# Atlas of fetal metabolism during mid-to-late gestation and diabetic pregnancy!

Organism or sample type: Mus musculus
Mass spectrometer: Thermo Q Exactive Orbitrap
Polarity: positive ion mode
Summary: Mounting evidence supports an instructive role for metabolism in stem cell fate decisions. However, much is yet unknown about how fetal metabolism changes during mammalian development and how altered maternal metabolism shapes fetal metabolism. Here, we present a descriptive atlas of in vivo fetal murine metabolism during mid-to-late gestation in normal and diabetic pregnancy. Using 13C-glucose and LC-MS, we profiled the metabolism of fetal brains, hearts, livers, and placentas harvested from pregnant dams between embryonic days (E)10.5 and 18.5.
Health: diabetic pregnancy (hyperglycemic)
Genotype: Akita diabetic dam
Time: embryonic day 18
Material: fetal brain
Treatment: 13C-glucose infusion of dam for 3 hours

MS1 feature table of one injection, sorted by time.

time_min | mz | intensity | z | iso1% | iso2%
16.86 | 322.8314 | 6.0e4 | - | - | -
16.86 | 428.8213 | 5.9e4 | - | - | -
16.86 | 366.8209 | 5.8e4 | - | - | -
16.86 | 574.8036 | 5.6e4 | - | - | -
16.86 | 144.9733 | 3.5e4 | - | - | -
16.86 | 390.8653 | 3.4e4 | - | - | -
16.86 | 268.8631 | 3.3e4 | - | - | -
16.86 | 490.8214 | 2.7e4 | - | - | -
16.86 | 144.9457 | 2.5e4 | - | - | -
16.86 | 272.0323 | 2.3e4 | - | - | -
16.86 | 528.7774 | 2.1e4 | - | - | -
16.86 | 330.8629 | 1.6e4 | - | - | -
16.86 | 284.8754 | 1.5e4 | - | - | -
16.86 | 78.9748 | 1.3e4 | - | - | -
16.86 | 246.8814 | 1.3e4 | - | - | -
16.86 | 78.9637 | 8.8e3 | - | - | -
16.92 | 122.9455 | 2.2e5 | - | - | -
16.92 | 344.8391 | 1.3e5 | - | - | -
16.92 | 80.9543 | 6.3e4 | - | - | -
16.92 | 590.7777 | 5.4e4 | - | - | -
16.92 | 284.8370 | 5.1e4 | - | - | -
16.92 | 160.9549 | 4.8e4 | - | - | -
16.92 | 338.8053 | 4.6e4 | - | - | -
16.92 | 406.8395 | 3.9e4 | - | - | -
16.92 | 628.7334 | 3.8e4 | - | - | -
16.92 | 160.8941 | 3.0e4 | - | - | -
16.92 | 160.9225 | 2.9e4 | - | - | -
16.92 | 346.8367 | 2.6e4 | - | - | -
16.92 | 728.6896 | 2.6e4 | - | - | -
16.92 | 160.8487 | 2.5e4 | - | - | -
16.92 | 690.7326 | 2.2e4 | - | - | -
16.92 | 446.7930 | 2.1e4 | - | - | -
16.92 | 928.6010 | 1.8e4 | - | - | -
16.92 | 384.7927 | 1.8e4 | - | - | -
16.92 | 592.7758 | 1.7e4 | - | - | -
16.92 | 124.9436 | 1.6e4 | - | - | -
16.92 | 404.7766 | 1.5e4 | - | - | -
16.92 | 790.6888 | 1.5e4 | - | - | -
16.92 | 730.6875 | 1.3e4 | - | - | -
16.92 | 466.7771 | 1.3e4 | - | - | -
16.92 | 340.8036 | 1.2e4 | - | - | -
16.92 | 546.7496 | 8.5e3 | - | - | -
16.98 | 322.8573 | 1.9e5 | - | - | -
16.98 | 218.8655 | 1.1e5 | - | - | -
16.98 | 444.7951 | 7.2e4 | - | - | -
16.98 | 606.7514 | 6.9e4 | - | - | -
16.98 | 262.8552 | 6.8e4 | - | - | -
16.98 | 382.7950 | 5.9e4 | - | - | -
16.98 | 644.7071 | 4.8e4 | - | - | -
16.98 | 506.7955 | 3.7e4 | - | - | -
16.98 | 544.7514 | 3.1e4 | - | - | -
16.98 | 608.7498 | 2.9e4 | - | - | -
16.98 | 706.7065 | 2.5e4 | - | - | -
16.98 | 222.9014 | 2.4e4 | - | - | -
16.98 | 646.7056 | 2.3e4 | - | - | -
16.98 | 164.8974 | 2.2e4 | - | - | -
16.98 | 94.9266 | 1.5e4 | - | - | -
16.98 | 828.6452 | 1.5e4 | - | - | -
16.98 | 666.6890 | 1.4e4 | - | - | -
16.98 | 782.6180 | 1.4e4 | - | - | -
16.98 | 684.6924 | 1.4e4 | - | - | -
16.98 | 582.7072 | 1.4e4 | - | - | -
16.98 | 482.7516 | 1.3e4 | - | - | -
16.98 | 420.7511 | 1.2e4 | - | - | -
16.98 | 94.9184 | 1.2e4 | - | - | -
16.98 | 508.7936 | 1.1e4 | - | - | -
16.98 | 626.7258 | 1.1e4 | - | - | -
16.98 | 675.7073 | 1.1e4 | - | - | -
16.98 | 81.9883 | 1.0e4 | - | - | -
16.98 | 794.6391 | 9.1e3 | - | - | -
16.98 | 775.6625 | 7.9e3 | - | - | -
16.98 | 351.1306 | 6.0e3 | - | - | -
17.04 | 360.8130 | 1.9e5 | - | - | -
17.04 | 238.8752 | 1.6e5 | - | - | -
17.04 | 140.9174 | 1.1e5 | - | - | -
17.04 | 460.7691 | 9.3e4 | - | - | -
17.04 | 300.8109 | 8.8e4 | - | - | -
17.04 | 243.9801 | 8.8e4 | - | - | -
17.04 | 622.7253 | 8.7e4 | 1 | 10 | 46
17.04 | 79.9902 | 7.7e4 | - | - | -
17.04 | 422.8133 | 7.4e4 | - | - | -
17.04 | 234.8395 | 7.0e4 | - | - | -
17.04 | 522.7695 | 6.4e4 | - | - | -
17.04 | 398.7690 | 5.6e4 | - | - | -
17.04 | 660.6811 | 5.6e4 | 1 | 28 | 54
17.04 | 198.9225 | 5.4e4 | - | - | -
17.04 | 362.8108 | 4.8e4 | - | - | -
17.04 | 440.7853 | 4.7e4 | - | - | -
17.04 | 354.7791 | 4.6e4 | - | - | -
17.04 | 324.8551 | 4.0e4 | - | - | -
17.04 | 160.8456 | 3.9e4 | - | - | -
17.04 | 240.8732 | 3.9e4 | - | - | -
17.04 | 462.7669 | 3.3e4 | - | - | -
17.04 | 160.8786 | 3.2e4 | - | - | -
17.04 | 524.7677 | 2.6e4 | - | - | -
17.04 | 160.9248 | 2.3e4 | - | - | -
17.04 | 400.7671 | 2.2e4 | - | - | -
17.04 | 424.8111 | 2.0e4 | - | - | -
17.04 | 724.6804 | 1.7e4 | - | - | -
17.04 | 806.6628 | 1.6e4 | - | - | -
17.04 | 160.9067 | 1.6e4 | - | - | -
17.04 | 824.6367 | 1.6e4 | 1 | 55 | -
17.04 | 498.7249 | 1.5e4 | - | - | -
17.04 | 198.8983 | 1.4e4 | - | - | -
17.04 | 653.6933 | 1.3e4 | - | - | -
17.04 | 792.6354 | 1.2e4 | - | - | -
17.04 | 682.6624 | 1.2e4 | - | - | -
17.04 | 356.7771 | 1.2e4 | - | - | -
17.04 | 784.6492 | 1.2e4 | - | - | -
17.04 | 741.6582 | 1.2e4 | - | - | -
17.04 | 726.6833 | 1.2e4 | - | - | -
17.04 | 882.5729 | 1.1e4 | - | - | -
17.04 | 234.8648 | 1.1e4 | - | - | -
17.04 | 800.5893 | 1.1e4 | - | - | -
17.04 | 598.6806 | 1.0e4 | - | - | -
17.04 | 112.9314 | 9.9e3 | - | - | -
17.04 | 302.8090 | 9.2e3 | - | - | -
17.04 | 160.8740 | 9.1e3 | - | - | -
17.04 | 78.9376 | 9.1e3 | - | - | -
17.04 | 342.8273 | 8.8e3 | - | - | -
17.04 | 695.6837 | 8.7e3 | - | - | -
17.04 | 351.0984 | 7.5e3 | - | - | -
17.04 | 279.0925 | 7.3e3 | - | - | -
17.09 | 376.7870 | 2.1e5 | - | - | -
17.09 | 314.7867 | 1.8e5 | - | - | -
17.09 | 438.7873 | 1.1e5 | - | - | -
17.09 | 288.0061 | 9.5e4 | - | - | -
17.09 | 180.8712 | 9.3e4 | - | - | -
17.09 | 476.7432 | 7.6e4 | - | - | -
17.09 | 378.7849 | 7.1e4 | - | - | -
17.09 | 638.6994 | 6.3e4 | - | - | -
17.09 | 538.7434 | 6.2e4 | - | - | -
17.09 | 176.9370 | 5.8e4 | - | - | -
17.09 | 316.7847 | 5.6e4 | - | - | -
17.09 | 94.9544 | 4.4e4 | - | - | -
17.09 | 640.6976 | 3.8e4 | 1 | 37 | -
17.09 | 560.7252 | 3.7e4 | 1 | 22 | 51
17.09 | 232.0399 | 3.7e4 | - | - | -
17.09 | 414.7432 | 3.6e4 | - | - | -
17.09 | 722.6806 | 3.4e4 | - | - | -
17.09 | 176.8832 | 3.3e4 | - | - | -
17.09 | 176.8149 | 3.3e4 | - | - | -
17.09 | 744.6628 | 3.3e4 | 1 | 28 | 56
17.09 | 760.6371 | 3.2e4 | 1 | 36 | 61
17.09 | 94.9061 | 3.2e4 | - | - | -
17.09 | 478.7412 | 3.1e4 | - | - | -
17.09 | 137.9801 | 3.0e4 | - | - | -
17.09 | 676.6553 | 2.6e4 | - | - | -
17.09 | 540.7415 | 2.5e4 | - | - | -
17.09 | 738.6543 | 2.4e4 | - | - | -
17.09 | 370.7531 | 2.3e4 | - | - | -
17.09 | 822.6378 | 2.2e4 | - | - | -
17.09 | 844.6194 | 2.1e4 | 1 | 50 | -
17.09 | 576.6992 | 2.1e4 | - | - | -
17.09 | 860.5933 | 2.0e4 | - | - | -
17.09 | 290.0040 | 1.9e4 | - | - | -
17.09 | 98.9262 | 1.8e4 | - | - | -
17.09 | 176.8815 | 1.6e4 | - | - | -
17.09 | 416.7407 | 1.5e4 | - | - | -
17.09 | 245.9785 | 1.5e4 | - | - | -
17.09 | 176.8650 | 1.5e4 | - | - | -
17.09 | 742.6579 | 1.4e4 | - | - | -
17.09 | 678.6533 | 1.4e4 | - | - | -
17.09 | 280.8271 | 1.3e4 | - | - | -
17.09 | 691.6812 | 1.3e4 | - | - | -
17.09 | 260.8985 | 1.2e4 | - | - | -
17.09 | 862.5915 | 1.2e4 | - | - | -
17.09 | 710.6580 | 1.2e4 | - | - | -
17.09 | 733.6710 | 1.2e4 | - | - | -
17.09 | 178.9362 | 1.2e4 | - | - | -
17.09 | 960.5494 | 1.2e4 | - | - | -
17.09 | 250.1550 | 1.2e4 | - | - | -
17.09 | 578.6969 | 1.2e4 | - | - | -
17.09 | 740.6540 | 1.2e4 | - | - | -
17.09 | 711.6577 | 1.1e4 | - | - | -
17.09 | 176.9074 | 1.1e4 | - | - | -
17.09 | 380.7830 | 1.1e4 | - | - | -
17.09 | 610.7025 | 1.0e4 | - | - | -
17.09 | 436.7243 | 1.0e4 | - | - | -
17.09 | 250.0078 | 9.9e3 | - | - | -
17.09 | 178.8472 | 9.8e3 | - | - | -
17.09 | 138.9625 | 9.5e3 | - | - | -
17.09 | 842.6126 | 9.5e3 | - | - | -
17.09 | 698.6353 | 9.3e3 | - | - | -
17.09 | 783.6501 | 9.1e3 | - | - | -
17.09 | 791.6357 | 9.0e3 | - | - | -
17.09 | 332.1613 | 8.8e3 | - | - | -
17.09 | 752.6475 | 8.8e3 | - | - | -
17.09 | 94.9427 | 8.5e3 | - | - | -
17.09 | 795.6400 | 8.2e3 | - | - | -
17.09 | 962.5466 | 7.8e3 | - | - | -
17.09 | 350.0063 | 7.8e3 | - | - | -
17.15 | 277.0942 | 5.3e4 | - | - | -
17.15 | 176.8994 | 4.4e4 | - | - | -
17.15 | 94.9398 | 3.4e4 | - | - | -
17.15 | 153.9575 | 2.2e4 | - | - | -
17.15 | 421.1722 | 1.8e4 | - | - | -
17.15 | 94.9334 | 1.8e4 | - | - | -
17.15 | 692.6805 | 1.5e4 | - | - | -
17.15 | 944.5768 | 1.5e4 | - | - | -
17.15 | 776.6103 | 1.3e4 | - | - | -
17.15 | 157.9794 | 1.2e4 | - | - | -
17.15 | 838.6105 | 1.2e4 | - | - | -
17.15 | 611.7024 | 9.8e3 | - | - | -
17.15 | 753.6490 | 9.5e3 | - | - | -
17.15 | 250.0937 | 8.9e3 | - | - | -
17.21 | 694.6837 | 9.5e3 | - | - | -
17.21 | 591.7248 | 8.6e3 | - | - | -
17.33 | 250.0370 | 6.1e3 | - | - | -
17.38 | 306.8574 | 5.6e3 | - | - | -
17.44 | 118.1004 | 7.2e3 | - | - | -
17.50 | 212.0110 | 3.9e4 | - | - | -
17.50 | 184.1331 | 4.6e3 | - | - | -
17.56 | 186.1121 | 6.4e3 | - | - | -
17.56 | 898.5501 | 5.4e3 | - | - | -
17.56 | 116.1071 | 4.6e3 | - | - | -
17.62 | 838.6110 | 1.0e4 | - | - | -
17.62 | 778.6090 | 7.4e3 | - | - | -
17.62 | 148.0965 | 6.6e3 | - | - | -
17.62 | 198.1233 | 5.9e3 | - | - | -
17.67 | 336.8097 | 1.9e4 | - | - | -
17.67 | 234.8652 | 1.8e4 | - | - | -
17.67 | 418.7550 | 1.0e4 | - | - | -
17.67 | 776.6108 | 9.3e3 | - | - | -
17.67 | 840.6116 | 7.4e3 | - | - | -
17.67 | 256.8623 | 5.6e3 | - | - | -
17.67 | 228.8851 | 5.2e3 | - | - | -
17.67 | 183.1014 | 5.1e3 | - | - | -
17.67 | 185.1535 | 4.6e3 | - | - | -
17.67 | 84.0813 | 4.6e3 | - | - | -
17.67 | 117.0911 | 4.4e3 | - | - | -
17.73 | 172.9192 | 2.7e4 | - | - | -
17.73 | 254.8644 | 2.4e4 | - | - | -
17.73 | 332.7880 | 1.4e4 | - | - | -
17.73 | 372.7772 | 1.2e4 | - | - | -
17.73 | 454.7234 | 1.0e4 | - | - | -
17.73 | 212.0544 | 9.7e3 | - | - | -
17.73 | 536.6683 | 7.0e3 | - | - | -
17.73 | 387.9623 | 5.5e3 | - | - | -
17.73 | 376.8015 | 4.5e3 | - | - | -
17.73 | 298.8541 | 4.5e3 | - | - | -
17.79 | 290.8314 | 1.5e4 | - | - | -
17.79 | 320.8360 | 1.3e4 | - | - | -
17.79 | 332.8411 | 1.1e4 | - | - | -
17.79 | 236.8628 | 8.6e3 | - | - | -
17.79 | 402.7813 | 8.2e3 | - | - | -
17.79 | 520.6933 | 7.6e3 | - | - | -
17.79 | 235.1170 | 5.9e3 | - | - | -
17.79 | 292.8297 | 5.7e3 | - | - | -
17.79 | 280.8437 | 5.6e3 | - | - | -
17.79 | 334.7871 | 5.5e3 | - | - | -
17.85 | 212.1283 | 4.5e4 | - | - | -
17.85 | 250.8428 | 2.9e4 | - | - | -
17.85 | 152.9199 | 2.8e4 | - | - | -
17.85 | 356.8030 | 1.5e4 | - | - | -
17.85 | 216.9089 | 1.2e4 | - | - | -
17.85 | 410.8185 | 1.2e4 | - | - | -
17.85 | 438.7496 | 1.1e4 | - | - | -
17.85 | 212.8515 | 1.1e4 | - | - | -
17.85 | 250.8964 | 1.1e4 | - | - | -
17.85 | 212.0783 | 8.6e3 | - | - | -
17.85 | 171.1722 | 6.5e3 | - | - | -
17.85 | 294.8854 | 6.2e3 | - | - | -
17.85 | 358.8007 | 5.4e3 | - | - | -
17.85 | 134.0809 | 4.8e3 | - | - | -
17.85 | 414.7878 | 4.7e3 | - | - | -
17.85 | 342.8269 | 4.1e3 | - | - | -
17.85 | 111.0807 | 3.8e3 | - | - | -
17.90 | 212.0593 | 3.7e4 | - | - | -
17.90 | 194.8767 | 3.4e4 | - | - | -
17.90 | 238.8906 | 1.9e4 | - | - | -
17.90 | 274.8577 | 1.5e4 | - | - | -
17.90 | 316.8145 | 1.4e4 | - | - | -
17.90 | 174.8957 | 1.2e4 | - | - | -
17.90 | 422.7751 | 7.5e3 | - | - | -
17.90 | 235.9027 | 6.9e3 | - | - | -
17.90 | 154.9177 | 6.8e3 | - | - | -
17.90 | 276.8555 | 6.3e3 | - | - | -
17.90 | 316.8673 | 6.1e3 | - | - | -
17.90 | 282.8801 | 6.0e3 | - | - | -
17.90 | 212.9115 | 5.8e3 | - | - | -
17.90 | 252.8405 | 5.6e3 | - | - | -
17.90 | 187.0963 | 4.8e3 | - | - | -
17.96 | 218.8912 | 2.8e4 | - | - | -
17.96 | 196.8780 | 1.2e4 | - | - | -
17.96 | 220.8893 | 9.1e3 | - | - | -
17.96 | 372.8626 | 7.9e3 | - | - | -
17.96 | 328.8733 | 7.1e3 | - | - | -
17.96 | 244.9247 | 5.9e3 | - | - | -
18.02 | 142.0264 | 3.1e4 | - | - | -
18.02 | 234.8695 | 2.9e4 | - | - | -
18.02 | 156.9453 | 2.1e4 | - | - | -
18.02 | 300.8407 | 1.5e4 | - | - | -
18.02 | 258.8839 | 1.4e4 | - | - | -
18.02 | 234.9223 | 1.2e4 | - | - | -
18.02 | 394.8452 | 1.2e4 | - | - | -
18.02 | 235.9565 | 1.0e4 | - | - | -
18.02 | 222.9167 | 1.0e4 | - | - | -
18.02 | 218.0420 | 8.1e3 | - | - | -
18.02 | 200.9349 | 8.0e3 | - | - | -
18.02 | 212.9406 | 7.5e3 | - | - | -
18.02 | 454.8119 | 7.3e3 | - | - | -
18.02 | 228.0063 | 7.1e3 | - | - | -
18.02 | 266.9066 | 4.3e3 | - | - | -
18.02 | 160.1078 | 4.0e3 | - | - | -
18.08 | 209.0685 | 6.8e4 | 1 | 9 | -
18.08 | 202.9177 | 3.2e4 | - | - | -
18.08 | 178.9027 | 2.7e4 | - | - | -
18.08 | 146.9254 | 1.7e4 | - | - | -
18.08 | 289.9333 | 1.7e4 | - | - | -
18.08 | 158.9218 | 1.4e4 | - | - | -
18.08 | 219.9291 | 1.4e4 | - | - | -
18.08 | 312.8992 | 1.2e4 | - | - | -
18.08 | 211.9568 | 1.1e4 | - | - | -
18.08 | 278.9115 | 7.1e3 | - | - | -
18.08 | 350.8470 | 6.9e3 | - | - | -
18.08 | 313.9330 | 5.3e3 | - | - | -
18.08 | 152.9235 | 5.2e3 | - | - | -
18.08 | 406.8513 | 5.1e3 | - | - | -
18.14 | 184.9198 | 5.6e4 | - | - | -
18.14 | 136.9461 | 2.0e4 | - | - | -
18.14 | 250.8910 | 1.3e4 | - | - | -
18.14 | 242.9099 | 1.2e4 | - | - | -
18.14 | 284.8665 | 1.2e4 | - | - | -
18.14 | 356.8889 | 1.2e4 | - | - | -
18.14 | 212.1245 | 1.2e4 | - | - | -
18.14 | 290.9172 | 1.0e4 | - | - | -
18.14 | 180.9039 | 9.9e3 | - | - | -
18.14 | 434.8670 | 9.7e3 | - | - | -
18.14 | 367.9103 | 8.0e3 | - | - | -
18.14 | 312.8910 | 6.7e3 | - | - | -
18.14 | 204.9154 | 6.0e3 | - | - | -
18.14 | 308.8813 | 5.7e3 | - | - | -
18.14 | 322.9016 | 4.5e3 | - | - | -
18.14 | 198.1121 | 4.1e3 | - | - | -
18.14 | 334.8733 | 3.9e3 | - | - | -
18.20 | 218.8953 | 2.9e4 | - | - | -
18.20 | 438.8379 | 1.2e4 | - | - | -
18.20 | 390.8763 | 1.1e4 | - | - | -
18.20 | 378.8726 | 8.4e3 | - | - | -
18.20 | 101.0713 | 4.4e3 | - | - | -
18.20 | 84.0449 | 4.3e3 | - | - | -
18.20 | 276.8853 | 3.5e3 | - | - | -
18.20 | 171.1202 | 3.4e3 | - | - | -
18.26 | 212.0523 | 1.2e4 | - | - | -
18.32 | 212.1084 | 1.2e4 | - | - | -
18.32 | 296.9172 | 5.1e3 | - | - | -
18.32 | 198.0070 | 3.7e3 | - | - | -
18.32 | 123.1169 | 3.7e3 | - | - | -
18.38 | 168.9458 | 4.3e4 | - | - | -
18.38 | 136.0214 | 4.0e4 | - | - | -
18.38 | 113.0711 | 4.2e3 | - | - | -
18.44 | 128.9535 | 8.8e4 | - | - | -
18.44 | 142.9479 | 2.3e4 | - | - | -
18.44 | 164.9298 | 1.3e4 | - | - | -
18.44 | 422.8630 | 8.9e3 | - | - | -
18.44 | 206.9434 | 7.3e3 | - | - | -
18.44 | 187.9446 | 4.9e3 | - | - | -
18.44 | 144.1381 | 4.9e3 | - | - | -
18.44 | 250.9328 | 4.7e3 | - | - | -
18.44 | 240.1702 | 4.4e3 | - | - | -
18.44 | 292.9074 | 4.4e3 | - | - | -
18.44 | 154.9900 | 4.2e3 | - | - | -
18.44 | 189.1228 | 4.2e3 | - | - | -
18.44 | 118.0907 | 4.0e3 | - | - | -
18.44 | 150.0265 | 3.7e3 | - | - | -
18.50 | 212.1377 | 1.3e4 | - | - | -
18.50 | 234.9173 | 9.3e3 | - | - | -
18.50 | 296.0506 | 5.5e3 | - | - | -
18.50 | 172.1693 | 3.6e3 | - | - | -
18.56 | 202.0683 | 9.9e3 | - | - | -
18.62 | 212.1764 | 4.9e4 | - | - | -
18.62 | 186.9438 | 3.8e4 | - | - | -
18.62 | 226.9359 | 1.3e4 | - | - | -
18.62 | 268.8927 | 1.2e4 | - | - | -
18.62 | 188.9413 | 6.1e3 | - | - | -
18.62 | 220.9248 | 5.1e3 | - | - | -
18.62 | 104.0990 | 4.1e3 | - | - | -
18.68 | 121.9731 | 4.2e3 | - | - | -
18.68 | 405.1986 | 4.2e3 | - | - | -
18.68 | 180.1016 | 3.5e3 | - | - | -
18.74 | 296.9253 | 2.3e4 | - | - | -
18.74 | 258.1560 | 4.5e3 | - | - | -
18.80 | 140.9713 | 2.3e4 | - | - | -
18.80 | 188.0916 | 3.6e3 | - | - | -
18.86 | 120.9723 | 3.5e4 | - | - | -
18.86 | 212.1151 | 1.0e4 | - | - | -
18.86 | 118.0526 | 7.0e3 | - | - | -
18.86 | 198.9614 | 6.3e3 | - | - | -
18.86 | 306.9277 | 5.6e3 | - | - | -
18.86 | 278.9274 | 5.0e3 | - | - | -
18.86 | 195.0049 | 3.9e3 | - | - | -
18.86 | 352.9199 | 3.8e3 | - | - | -
18.86 | 340.0404 | 3.7e3 | - | - | -
18.92 | 151.0864 | 3.7e3 | - | - | -
18.92 | 169.0856 | 3.7e3 | - | - | -
18.92 | 240.9180 | 3.6e3 | - | - | -
18.97 | 143.0394 | 1.4e5 | 1 | 4 | -
18.97 | 212.0604 | 4.8e4 | - | - | -
18.97 | 203.9555 | 3.0e4 | - | - | -
